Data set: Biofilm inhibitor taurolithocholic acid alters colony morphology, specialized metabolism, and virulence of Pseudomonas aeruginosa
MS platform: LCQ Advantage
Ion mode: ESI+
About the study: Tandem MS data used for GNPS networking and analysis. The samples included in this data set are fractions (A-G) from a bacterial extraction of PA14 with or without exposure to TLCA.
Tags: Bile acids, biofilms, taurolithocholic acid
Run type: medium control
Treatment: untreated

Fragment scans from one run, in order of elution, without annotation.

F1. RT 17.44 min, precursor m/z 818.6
818.7	87
804.3	100
788.8	33
784.9	11
772.5	21
759.1	40
758.0	51
754.6	38
736.8	23
705.4	71
673.0	23
667.1	27
658.7	20
630.4	6
589.2	63
505.5	18
492.5	29
488.9	13
476.1	48
475.0	7
457.9	90
429.0	39
386.3	28
383.8	16
358.8	13
354.8	16

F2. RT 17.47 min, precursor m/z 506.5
477.5	28
430.4	100
418.1	8
410.5	23
407.2	38
401.0	15
394.9	4
393.7	26
380.2	12
379.5	24
361.6	9
360.6	32
315.6	18
314.8	9
301.6	40
300.3	65
298.2	9
284.7	13
282.7	9
266.8	12

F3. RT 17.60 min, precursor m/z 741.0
723.5	21
710.0	7
694.9	10
667.5	30
646.4	15
644.2	10
642.0	19
635.6	22
629.1	59
560.4	25
557.7	9
555.0	7
516.2	16
485.2	22
480.9	18
432.9	59
321.5	100

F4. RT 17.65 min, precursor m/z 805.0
771.9	16
414.1	100
413.1	72

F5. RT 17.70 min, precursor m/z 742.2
739.8	23
725.4	18
695.2	18
663.5	33
662.1	55
660.3	50
645.8	88
631.8	88
630.3	55
619.5	48
609.5	33
596.3	61
595.0	61
580.3	45
547.9	18
436.3	7
368.5	100

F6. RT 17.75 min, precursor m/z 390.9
278.7	63
260.4	18
166.7	60
163.1	4
149.0	100

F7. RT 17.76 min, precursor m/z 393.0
279.8	63
278.7	35
261.4	13
260.5	10
168.7	4
167.7	15
166.7	40
164.2	5
150.9	4
150.0	47
149.0	100

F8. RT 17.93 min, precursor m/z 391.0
278.7	74
260.5	17
166.7	59
149.0	100
112.7	4

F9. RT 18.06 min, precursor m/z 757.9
728.8	48
712.9	7
700.6	10
695.4	5
643.9	9
634.8	20
617.6	18
608.1	7
502.8	48
445.7	5
429.0	45
414.9	12
368.8	14
358.7	100
355.2	8
343.8	6
312.8	9
298.5	51
297.6	26
267.0	19
249.0	14

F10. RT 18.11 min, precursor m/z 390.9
278.7	77
260.6	11
166.7	47
149.0	100
112.5	4

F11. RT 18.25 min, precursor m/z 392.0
278.8	62
260.6	14
259.8	5
166.8	43
149.0	100

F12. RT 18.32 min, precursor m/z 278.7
265.7	42
261.0	45
259.8	26
232.9	5
219.0	18
204.3	12
166.6	67
149.0	100
112.5	23

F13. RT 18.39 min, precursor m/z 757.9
711.5	5
699.2	5
695.6	8
645.8	6
565.5	9
502.7	50
446.5	9
428.9	45
415.1	12
372.5	18
358.5	58
354.9	15
344.7	7
325.0	24
312.7	36
300.4	5
298.5	100
297.6	17
284.8	11
282.5	11
280.9	21
266.9	9
252.4	6

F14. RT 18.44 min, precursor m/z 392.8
279.7	46
278.9	23
261.4	16
260.2	8
167.8	20
166.8	39
150.0	51
149.0	100

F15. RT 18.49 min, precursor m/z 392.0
278.7	66
260.6	12
166.7	53
162.9	6
149.0	100

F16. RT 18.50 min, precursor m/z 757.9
685.3	15
678.7	14
677.2	22
673.1	14
661.5	15
642.0	14
625.5	24
609.1	13
562.4	15
551.2	15
502.8	23
466.9	17
432.5	24
429.0	10
414.4	12
372.5	41
358.5	34
344.4	73
342.3	12
341.0	16
317.6	17
312.5	21
298.3	100
282.4	22
281.0	21
266.9	10
249.2	25
238.8	16

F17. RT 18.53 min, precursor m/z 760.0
709.1	8
504.8	19
503.8	45
502.8	22
444.6	7
429.8	32
428.8	29
415.8	8
414.9	15
372.7	6
360.6	11
359.6	28
358.5	41
354.8	10
345.7	16
344.5	15
342.3	7
312.7	14
300.5	9
299.6	48
298.6	100
296.9	9
285.6	8
282.7	27
282.0	8
281.0	36
267.0	12
265.1	7

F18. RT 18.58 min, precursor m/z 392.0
278.8	69
260.4	14
180.7	5
166.8	47
163.0	5
149.0	100
112.7	6

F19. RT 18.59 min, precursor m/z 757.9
742.7	10
722.7	6
721.3	26
718.8	6
712.9	7
707.6	8
675.5	15
644.8	9
638.9	5
512.1	13
502.9	32
432.2	5
428.9	18
414.8	11
372.7	11
358.8	11
358.0	33
354.8	4
344.6	32
325.3	12
312.6	22
298.5	100
294.6	13
282.8	6
281.9	9
281.0	30
267.0	29
265.0	6

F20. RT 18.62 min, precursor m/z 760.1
504.9	16
503.8	34
502.8	20
430.8	7
430.0	33
428.8	22
415.8	6
414.9	9
387.5	5
360.6	5
359.6	21
358.6	20
357.7	9
355.7	6
345.6	8
343.0	6
313.7	11
312.6	13
300.6	20
299.6	59
298.6	100
297.8	8
296.9	5
282.9	15
282.0	22
280.9	29
268.1	10
266.9	14

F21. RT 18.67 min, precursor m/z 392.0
278.8	59
277.5	4
260.6	19
166.8	56
149.0	100

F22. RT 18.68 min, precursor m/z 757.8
719.1	14
714.2	12
685.1	4
684.1	21
677.3	19
644.2	9
631.2	34
563.6	13
518.5	7
502.9	38
435.5	33
428.7	5
414.5	51
409.1	18
372.8	18
358.3	53
312.7	4
298.6	100
297.5	9
284.5	26
282.6	37
280.9	14
249.1	4

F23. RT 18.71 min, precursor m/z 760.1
504.9	12
503.8	28
503.0	28
430.8	9
429.9	39
428.8	13
415.9	20
414.9	7
372.6	7
360.5	7
359.5	27
358.5	37
357.4	10
345.4	7
344.8	12
343.7	8
313.7	15
312.7	25
300.6	20
299.6	59
298.7	100
298.1	27
282.7	10
282.0	25
280.9	28
269.1	7
267.8	10
266.8	20

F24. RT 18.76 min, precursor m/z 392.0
278.7	71
260.5	18
166.8	46
149.0	100
112.7	6

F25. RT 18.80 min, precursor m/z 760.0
504.9	19
503.8	33
502.8	30
460.7	7
430.8	10
429.7	20
428.8	18
415.8	12
414.8	6
373.6	5
359.6	16
358.7	23
357.9	11
354.9	5
344.6	9
313.5	7
300.6	13
299.6	32
298.6	100
297.9	6
297.1	6
284.7	6
282.7	16
281.9	12
280.9	12
267.9	8
266.9	14
264.9	7

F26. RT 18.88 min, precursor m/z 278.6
271.7	8
267.1	8
263.3	5
262.6	7
260.0	19
232.7	17
221.0	11
204.7	16
170.0	5
166.7	100
162.9	6
148.9	17

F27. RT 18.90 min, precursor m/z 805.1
802.3	4
759.3	4
751.4	7
732.7	11
591.0	6
414.1	68
413.0	100
301.4	5

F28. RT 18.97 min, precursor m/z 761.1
505.9	13
504.9	48
503.9	22
502.8	11
430.9	28
429.9	15
428.9	23
416.8	19
415.8	13
414.8	10
374.7	12
360.6	21
359.7	15
358.5	27
355.1	10
346.6	12
345.7	10
325.0	10
314.6	9
312.7	15
300.6	56
299.6	56
298.5	100
296.8	12
282.8	28
282.0	16
280.9	18
266.8	14

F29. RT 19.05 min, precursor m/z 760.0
504.8	16
503.8	43
502.7	22
430.8	9
429.8	36
428.9	23
415.8	13
372.8	7
360.6	7
359.7	22
358.6	32
357.6	6
355.9	7
354.8	7
342.3	12
313.7	11
312.6	14
300.7	23
299.5	64
298.6	100
297.8	13
296.6	10
284.7	7
283.0	9
282.0	21
280.9	26
270.3	6
266.9	13

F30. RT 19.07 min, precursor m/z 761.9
566.1	15
505.7	25
504.9	27
504.1	30
502.8	17
431.8	18
430.8	28
429.8	13
417.8	17
372.7	13
360.7	26
359.5	17
358.0	16
354.9	14
346.6	17
314.6	20
313.5	11
312.7	11
301.6	16
300.5	94
299.5	56
298.5	100
296.6	10
284.5	11
282.9	18
282.3	11
280.7	13
266.8	19

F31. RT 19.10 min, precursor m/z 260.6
244.9	12
243.8	7
242.0	16
224.8	16
220.8	100
129.8	8
107.9	24

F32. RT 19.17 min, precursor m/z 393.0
280.8	10
279.8	58
278.9	29
261.6	13
260.7	9
167.7	24
166.7	52
150.9	9
150.0	47
149.0	100
112.4	5

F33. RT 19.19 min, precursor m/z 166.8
163.1	11
152.5	5
149.6	5
148.9	100
134.6	9
133.7	5
119.9	29
104.9	7

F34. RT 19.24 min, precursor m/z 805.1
768.0	4
704.1	4
601.0	5
488.9	12
467.3	8
414.1	93
413.1	100

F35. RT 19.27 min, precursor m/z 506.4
506.7	17
461.1	26
426.1	8
424.2	100
417.8	56
379.4	29
360.6	25
356.2	29
352.2	72
347.8	17
326.2	27
309.2	46
301.3	10
300.5	6
299.7	46
297.8	10
295.0	15

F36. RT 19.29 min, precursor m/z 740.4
738.8	33
723.2	45
711.2	56
695.7	11
693.8	42
665.2	42
625.1	18
620.3	8
592.0	14
559.4	61
555.1	12
547.6	13
531.2	14
498.5	86
497.4	5
495.2	61
481.5	100
462.3	84

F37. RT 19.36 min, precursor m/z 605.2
596.2	9
594.9	100
577.6	13
548.9	50
536.9	11
528.3	10
511.0	12
510.1	23
495.9	38
493.1	57
488.2	9
483.0	30
478.4	22
474.6	9
464.0	57
458.1	22
436.9	8
425.6	58
418.7	10
417.8	8
410.0	22
388.1	11
370.2	11
369.5	30
363.4	23
313.6	19
306.5	15
296.2	13

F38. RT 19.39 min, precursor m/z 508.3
508.4	93
490.4	100
487.1	26
475.6	25
463.3	64
458.8	34
417.8	35
405.0	31
395.8	41
390.6	14
382.2	9
381.5	23
380.5	27
379.1	88
370.5	25
365.0	16
359.3	56
351.7	93
350.1	26
337.4	47
336.3	11
334.7	40
318.7	61
284.1	11
264.9	13
261.2	50
192.9	33

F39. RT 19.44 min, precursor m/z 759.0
502.8	42
429.9	6
428.9	25
414.8	13
372.4	7
358.4	28
356.2	4
354.9	14
344.6	7
325.1	6
312.5	16
299.7	7
298.5	100
296.9	9
282.7	6
281.8	4
280.9	22
266.9	15
266.3	4

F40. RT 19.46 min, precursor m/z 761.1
505.8	8
504.8	53
503.7	10
502.8	17
430.8	21
430.0	14
429.0	14
417.7	8
416.8	14
415.0	18
372.6	8
360.6	12
359.7	16
358.6	27
356.1	8
344.5	8
313.6	16
312.7	10
300.5	45
299.6	45
298.5	100
296.8	8
282.8	29
282.0	8
281.0	23
269.1	9
268.0	9
266.7	16

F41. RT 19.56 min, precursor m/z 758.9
503.7	8
502.8	37
428.8	33
414.9	9
358.5	33
354.9	9
344.5	7
312.7	17
299.6	13
298.5	100
282.5	13
280.9	14
266.7	11

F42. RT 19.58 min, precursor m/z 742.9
725.2	15
724.3	80
702.9	16
680.1	16
678.9	6
672.7	43
671.8	39
652.2	18
647.9	100
635.2	22
574.6	8
558.8	21
547.0	62
534.5	58
488.5	15
433.4	17
430.5	24
414.0	62
383.9	35
359.1	26
325.0	97

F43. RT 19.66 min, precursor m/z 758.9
502.8	40
429.8	8
428.9	30
414.9	13
358.5	36
357.4	4
356.3	4
354.8	6
344.7	6
342.2	5
325.2	5
313.6	5
312.5	19
299.7	9
298.5	100
297.2	5
282.6	12
281.0	25
266.8	12
265.0	4

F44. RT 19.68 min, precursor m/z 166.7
163.0	5
148.9	100
134.6	14
120.6	5
119.8	21
92.9	6

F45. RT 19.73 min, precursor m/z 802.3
802.5	5
784.8	27
781.0	31
770.1	46
765.3	100
762.8	22
666.2	9
588.3	15
545.5	12

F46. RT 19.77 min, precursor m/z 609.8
609.5	22
576.8	14
567.3	9
517.3	14
485.1	14
450.4	4
421.4	5
418.6	4
401.7	4
372.6	6
354.8	100
354.1	11
353.4	4
352.8	5
312.8	5
298.8	9
284.9	55
250.8	9
237.6	12

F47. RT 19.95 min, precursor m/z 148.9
134.4	28
129.8	7
116.7	100
116.0	6
102.8	7
101.8	10
87.3	4
84.8	7
72.5	4

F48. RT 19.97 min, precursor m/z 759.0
503.9	10
502.8	29
446.4	5
429.8	5
428.7	36
415.7	5
414.8	9
372.5	6
359.8	4
358.5	35
356.3	4
354.8	10
342.6	5
325.2	7
313.7	7
312.6	17
299.6	13
298.6	100
296.7	8
282.7	9
282.0	4
281.1	20
267.0	12

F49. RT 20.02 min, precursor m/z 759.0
503.8	5
502.8	37
460.5	6
428.8	40
414.9	8
372.5	8
359.5	5
358.4	34
357.8	7
354.8	10
344.6	5
342.4	5
325.1	9
312.6	13
299.6	5
298.6	100
297.9	15
282.9	6
282.2	13
280.9	28
267.0	11
264.8	4

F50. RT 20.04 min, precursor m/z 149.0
134.5	38
129.8	5
121.1	4
116.6	100
101.3	7
85.0	8
73.0	16

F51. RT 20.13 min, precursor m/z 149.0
135.5	6
134.6	34
129.7	5
120.8	18
116.7	100
86.7	10
